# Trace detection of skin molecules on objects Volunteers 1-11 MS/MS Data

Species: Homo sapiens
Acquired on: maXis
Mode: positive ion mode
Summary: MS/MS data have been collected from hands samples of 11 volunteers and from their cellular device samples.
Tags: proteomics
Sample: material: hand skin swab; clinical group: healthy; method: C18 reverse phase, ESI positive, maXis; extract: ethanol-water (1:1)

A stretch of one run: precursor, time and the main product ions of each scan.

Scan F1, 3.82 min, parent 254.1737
# m/z;Height
254.172;100
173.051;47
184.152;45
237.143;45
137.100;43
190.915;43
88.072;41
193.842;35
186.929;33
214.009;33
232.022;33
172.045;32
237.222;32
213.918;30
163.138;27
149.132;25
101.951;25
198.911;23
223.031;23
200.925;22
219.140;22
231.928;18

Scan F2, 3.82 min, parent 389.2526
# m/z;Height
389.250;100
359.950;28
133.988;26
256.878;26
173.145;24
227.128;24
149.022;23
157.061;22
313.193;22
250.155;20
223.174;18
247.883;18
316.026;18
211.124;16
305.095;16
286.193;16
88.091;15
238.087;15
291.103;15
331.238;13
293.078;12
354.271;12

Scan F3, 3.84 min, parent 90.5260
# m/z;Height
88.022;100
79.019;78
88.450;21
88.136;19
88.201;19
78.620;18
88.289;14

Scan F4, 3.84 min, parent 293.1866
# m/z;Height
181.060;100
293.187;57
238.913;25
280.145;21
235.156;19
282.922;19
154.143;19
225.910;17
95.909;16
117.994;15
260.092;15
216.162;15
206.043;14
150.935;13
291.225;13
283.029;12
182.056;11
268.984;11
232.061;9
120.056;9
195.006;8

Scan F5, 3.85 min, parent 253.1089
# m/z;Height
253.110;100
185.155;45
177.101;44
101.095;43
234.982;39
228.936;39
170.048;37
214.012;34
230.075;34
195.092;33
153.021;32
234.946;31
155.147;29
232.022;29
155.110;27
172.035;27
250.086;25
128.020;24
170.983;18
219.204;16
243.193;9

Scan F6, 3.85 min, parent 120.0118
# m/z;Height
120.012;100
112.472;48
98.456;46
105.516;42
96.991;32

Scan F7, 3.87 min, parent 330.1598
# m/z;Height
208.115;100
330.160;44
260.920;30
181.948;29
239.121;29
105.031;28
209.126;27
283.156;27
242.071;25
293.128;23
233.074;23
287.932;23
313.148;22
195.904;22
321.067;19
328.144;19
303.883;18
285.070;17

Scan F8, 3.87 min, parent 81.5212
# m/z;Height
79.016;100
79.210;44

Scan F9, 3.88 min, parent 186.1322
# m/z;Height
163.115;100
181.126;54
163.136;26
111.069;24
145.975;23
145.105;22
128.096;21
145.128;19
127.090;18
164.135;18
103.943;17
145.922;17
164.117;16
99.060;15
127.070;15
163.959;14
181.871;12
166.085;10
147.176;8

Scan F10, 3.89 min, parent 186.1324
# m/z;Height
163.114;100
186.132;31
164.115;18
128.951;18
181.124;17
127.094;15
107.052;13
116.932;12
121.983;12
155.100;11
125.988;11
133.975;11
173.077;11
145.101;10
142.975;10
146.964;10
99.066;10
163.008;10
162.003;10
182.126;10
93.036;9
161.969;9

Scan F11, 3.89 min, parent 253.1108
# m/z;Height
253.107;100
170.050;46
101.098;41
205.021;41
177.104;40
153.127;39
234.953;39
153.022;38
123.115;36
128.026;36
231.002;35
195.039;35
172.045;33
230.969;32
211.989;31
229.072;31
250.055;30
232.104;28
235.943;28
213.916;26
159.159;25
174.168;24

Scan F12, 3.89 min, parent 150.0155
# m/z;Height
150.013;100
110.009;38
132.001;35
91.982;33
132.162;28
131.954;24
86.003;20

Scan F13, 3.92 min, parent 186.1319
# m/z;Height
186.131;100
164.113;58
125.989;35
162.010;33
171.983;32
161.948;30
181.131;30
145.982;28
163.120;28
143.998;27
145.104;27
128.947;20
129.949;19
164.158;9
145.936;8

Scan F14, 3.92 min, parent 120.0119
# m/z;Height
120.011;100
109.024;43
96.997;34
101.945;27
84.957;26
92.967;17

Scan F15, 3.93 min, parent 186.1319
# m/z;Height
163.115;100
186.131;34
155.023;29
181.948;27
166.054;24
166.072;23
143.949;20
84.959;20
124.028;20
183.126;20
105.934;19
161.969;19
164.121;19
118.161;19
162.820;18
181.126;18
182.126;18
100.968;17
143.994;17
103.051;15
93.040;15
145.101;14

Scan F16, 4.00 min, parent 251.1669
# m/z;Height
101.098;100
241.113;81
184.161;78
170.046;75
177.105;75
178.103;71
234.955;70
196.083;68
189.929;67
127.115;65
190.006;64
165.980;61
210.936;61
223.103;61
125.111;55
163.006;55
164.921;55
198.920;55
239.932;55
153.021;54
227.068;46
216.931;41

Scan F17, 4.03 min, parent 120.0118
# m/z;Height
120.012;100
88.022;25
108.018;22
113.966;18
84.959;17
96.993;14
115.874;13
97.134;5

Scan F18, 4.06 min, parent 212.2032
# m/z;Height
212.202;100
147.993;23
123.117;22
139.075;21
84.957;21
118.161;21
194.113;20
201.125;20
155.152;19
135.112;18
109.064;16
193.117;16
173.109;15
184.966;15
143.997;12
188.027;11

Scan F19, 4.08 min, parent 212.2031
# m/z;Height
212.201;100
125.986;19
181.078;18
85.065;15
155.140;13
202.125;11
141.086;10
199.091;10
171.030;9
152.955;8
156.155;8
151.111;7

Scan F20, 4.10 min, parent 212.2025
# m/z;Height
212.200;100
192.109;16
137.131;14
85.064;14
95.092;13
109.101;12
152.948;12
189.995;12
207.175;11
199.765;10
188.810;9
125.985;7
197.156;6

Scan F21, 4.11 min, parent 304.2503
# m/z;Height
304.250;100
185.158;37
128.115;33
126.085;31
264.013;31
257.143;30
250.187;27
262.113;27
231.011;26
101.897;26
286.914;26
160.132;24
228.194;23
203.941;23
187.000;20
217.958;20
103.019;16
153.142;4
286.782;4

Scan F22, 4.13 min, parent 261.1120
# m/z;Height
261.114;100
237.949;52
180.947;50
216.976;34
200.950;33
193.087;31
160.981;29
107.966;27
238.932;17
249.169;13
198.956;12

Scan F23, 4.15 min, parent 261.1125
# m/z;Height
261.109;100
243.916;20
137.058;20
197.827;18
141.977;18
216.937;18
254.946;18
149.098;17
237.020;16
102.120;15
214.915;15
191.982;13
243.233;12
194.904;10

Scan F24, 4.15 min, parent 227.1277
# m/z;Height
180.121;100
135.941;87
221.028;85
213.099;81
158.958;77
156.953;74
165.135;73
184.969;73
215.104;73
135.116;71
90.977;68
140.972;68
194.842;66
190.931;61
162.990;58
162.007;53
173.140;53
162.032;47
172.103;42
186.956;40
91.078;39
214.172;34

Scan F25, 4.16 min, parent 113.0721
# m/z;Height
86.059;100
102.007;45
85.968;32

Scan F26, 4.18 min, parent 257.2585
# m/z;Height
257.257;100
205.101;59
155.134;51
213.198;48
238.120;47
74.939;46
216.214;44
227.155;44
215.031;41
234.936;39
243.044;36
212.199;35
103.077;32
254.058;32
216.937;29
252.950;25
219.911;23

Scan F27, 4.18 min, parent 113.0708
# m/z;Height
113.069;100
86.059;80
93.023;31

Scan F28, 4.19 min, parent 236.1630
# m/z;Height
236.165;100
170.011;52
107.964;41
218.945;39
211.980;34
219.098;29
193.822;19

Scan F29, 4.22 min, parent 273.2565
# m/z;Height
213.204;100
176.150;88
197.243;81
216.928;74
125.096;71
214.912;71
212.232;67
199.138;64
212.206;59
243.916;53
200.170;43
227.752;24

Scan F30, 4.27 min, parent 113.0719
# m/z;Height
86.058;100
113.069;93
103.004;40
99.025;37
103.027;36
105.010;28

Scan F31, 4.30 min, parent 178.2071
# m/z;Height
178.206;100
122.023;44
167.016;44
158.960;40
128.139;37
128.951;32
107.087;31

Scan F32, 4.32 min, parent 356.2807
# m/z;Height
356.276;100
123.116;45
127.079;25
338.877;24
318.094;23
336.132;19
139.113;19
287.112;19
195.103;17
259.015;17
303.194;17
241.917;16
278.128;16
295.144;16
288.925;14
354.181;14
250.168;13
247.157;9
345.398;9
326.093;3

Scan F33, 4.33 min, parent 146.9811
# m/z;Height
123.963;100
130.009;67
146.981;61
114.995;41
122.025;39
105.010;29
118.979;29
105.955;25
122.969;25

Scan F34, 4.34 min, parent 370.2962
# m/z;Height
370.293;100
147.075;57
300.133;44
233.105;41
199.147;39
123.119;35
354.885;35
348.054;34
205.119;33
288.891;32
299.001;32
350.857;26
211.210;25
351.364;25
329.139;13
314.352;5

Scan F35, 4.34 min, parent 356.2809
# m/z;Height
356.279;100
165.064;41
296.869;41
263.884;38
343.103;38
354.240;37
304.185;36
177.128;35
284.131;32
305.004;32
287.132;28
276.932;27
354.184;25
277.923;24
340.878;24
307.113;23
90.980;22
280.721;17
324.784;16

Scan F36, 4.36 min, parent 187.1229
# m/z;Height
187.122;100
163.113;43
91.059;27
95.085;20
93.038;19
145.926;19
178.037;15
163.942;14
185.087;14
145.960;13
164.120;12
168.031;12
150.054;12

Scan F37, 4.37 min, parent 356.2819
# m/z;Height
356.278;100
331.224;58
295.199;52
115.079;51
196.094;49
354.199;49
347.178;47
305.112;42
173.054;41
198.115;41
199.129;39
254.991;38
354.300;38
147.188;37
316.981;35
250.155;34
263.099;34
249.084;32
288.938;29
331.126;29
284.120;28
340.217;27

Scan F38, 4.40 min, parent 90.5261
# m/z;Height
88.024;100
79.018;51
79.520;24
90.524;14
79.104;11

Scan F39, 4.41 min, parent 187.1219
# m/z;Height
187.118;100
164.064;40
163.118;30
171.066;10

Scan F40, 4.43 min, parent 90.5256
# m/z;Height
88.023;100
79.018;78
87.990;19
88.997;5

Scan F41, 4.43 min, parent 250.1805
# m/z;Height
250.180;100
203.944;36
229.069;29
232.080;28
228.966;27
205.127;23
227.965;14
181.003;10
241.030;10

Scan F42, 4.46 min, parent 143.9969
# m/z;Height
121.965;100
131.959;45
103.959;41
125.987;37
84.964;36
97.994;29
122.018;28
104.008;23
84.981;14

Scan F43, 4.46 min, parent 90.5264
# m/z;Height
88.023;100
79.018;68
90.523;28
88.214;12

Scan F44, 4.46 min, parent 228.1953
# m/z;Height
193.162;100
228.192;60
175.149;41
145.931;41
135.126;35
211.173;35
182.776;34
111.077;32
109.104;32
95.100;31
197.017;30
207.040;24
204.925;18
187.125;14

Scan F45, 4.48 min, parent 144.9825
# m/z;Height
121.965;100
122.019;81
144.981;76
96.991;45
142.984;42
133.977;39
103.956;39
80.990;34
131.959;34
108.910;31
104.014;30
123.022;30
84.959;10

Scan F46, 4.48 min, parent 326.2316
# m/z;Height
326.232;100
169.097;27
324.698;26
303.149;23
138.087;23
284.973;23
223.222;22
233.029;22
245.070;22
281.906;21
317.729;21
285.282;19
324.279;19
293.095;18
267.278;18
269.934;18
278.865;17
286.927;16
321.773;15
186.155;14
250.804;9
85.091;3

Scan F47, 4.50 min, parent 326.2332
# m/z;Height
326.231;100
285.276;18
173.127;17
226.224;14
179.105;13
227.194;13
275.042;13
306.013;12
303.284;11
311.219;11
314.032;9
302.962;7
153.130;3

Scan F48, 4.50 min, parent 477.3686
# m/z;Height
250.178;100
408.875;22
469.224;22
443.367;18
190.865;18
206.771;18
453.091;18
251.178;17
307.151;17
431.099;17
236.161;17
255.014;17
295.189;17
349.127;15
367.136;14
457.196;14
448.819;14
329.121;14
350.131;14
331.108;13
407.480;13
423.079;13

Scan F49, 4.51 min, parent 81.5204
# m/z;Height
79.026;100
79.109;91

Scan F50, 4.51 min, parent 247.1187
# m/z;Height
135.050;100
149.120;96
244.075;89
223.058;80
205.005;66
128.951;62
181.070;62
229.958;62
204.948;61
187.117;52
85.069;27

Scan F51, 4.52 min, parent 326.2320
# m/z;Height
326.229;100
156.184;23
285.279;19
103.071;19
240.101;18
267.264;18
197.047;17
291.225;16
170.089;13
209.195;13
155.105;13
164.155;12
247.148;11
287.136;10
217.122;9
259.951;6
289.178;5

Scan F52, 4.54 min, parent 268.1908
# m/z;Height
211.202;100
253.938;100
209.051;85
249.118;82
142.049;72
261.881;71
229.222;61
266.150;56
238.968;54
250.177;51
121.996;46
253.770;41

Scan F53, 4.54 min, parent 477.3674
# m/z;Height
250.178;100
251.181;54
250.214;14
80.055;13
331.133;12
357.990;11
329.114;10
233.065;10
372.651;10
475.202;10
332.899;9
412.890;9
475.290;9
205.184;9
356.411;9
415.337;9
453.086;9
452.928;9
171.920;8
313.115;8
232.850;8
278.152;8

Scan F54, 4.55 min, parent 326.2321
# m/z;Height
202.111;100
205.013;86
139.115;79
196.091;73
284.154;71
302.101;71
250.193;52
309.211;45
231.087;23

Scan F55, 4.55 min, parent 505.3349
# m/z;Height
505.337;100
250.176;43
299.896;25
397.843;24
124.075;22
259.159;21
465.690;21
383.261;20
443.392;19
177.115;19
251.176;18
282.203;17
308.209;16
485.432;16
191.088;14
297.068;14
439.047;13
502.275;13
281.175;12
388.877;11
250.206;11
442.509;10

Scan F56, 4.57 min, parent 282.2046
# m/z;Height
282.204;100
153.125;33
265.907;27
207.046;23
199.175;21
265.175;21
214.024;19
267.941;14
243.230;13
268.049;3

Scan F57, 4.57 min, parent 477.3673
# m/z;Height
250.180;100
251.183;33
314.688;20
443.315;19
315.147;19
226.275;18
97.034;15
365.123;15
418.987;14
177.051;13
443.183;13
380.129;13
374.058;12
384.177;12
219.099;11
331.130;11
301.331;11
89.057;10
213.073;9
453.225;9
250.115;8
460.349;8

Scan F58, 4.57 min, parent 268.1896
# m/z;Height
113.097;100
250.181;89
249.216;80
195.140;73
249.131;69
111.050;64
228.170;64
229.246;29

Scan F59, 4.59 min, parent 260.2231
# m/z;Height
260.223;100
106.085;46
244.090;37
88.078;25
115.068;22
127.074;18
221.978;18
199.164;17
78.023;16
159.988;16
116.973;11
155.140;10

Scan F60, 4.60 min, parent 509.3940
# m/z;Height
250.178;100
282.198;37
157.103;34
251.191;31
331.869;31
268.182;30
355.406;30
223.070;29
335.221;28
317.173;27
300.061;26
450.025;26
247.148;25
266.219;25
272.194;25
432.897;25
448.158;25
336.807;24
460.882;24
241.141;23
346.957;22
313.109;22

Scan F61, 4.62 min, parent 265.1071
# m/z;Height
265.105;100
232.941;34
144.812;33
215.040;27
205.130;26
179.004;24
260.223;24
253.007;21
140.111;21
218.937;18
206.137;15
219.181;14
246.941;12
233.062;9

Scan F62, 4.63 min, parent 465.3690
# m/z;Height
250.179;100
300.906;17
454.928;17
251.181;15
255.850;15
245.867;14
251.223;14
238.277;13
100.890;13
445.173;12
457.188;12
462.279;11
279.151;11
443.044;11
463.216;11
223.103;11
371.217;11
463.276;11
219.093;11
336.176;11
410.263;11
237.078;10

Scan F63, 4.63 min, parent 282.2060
# m/z;Height
282.204;100
225.997;40
111.082;29
199.166;21
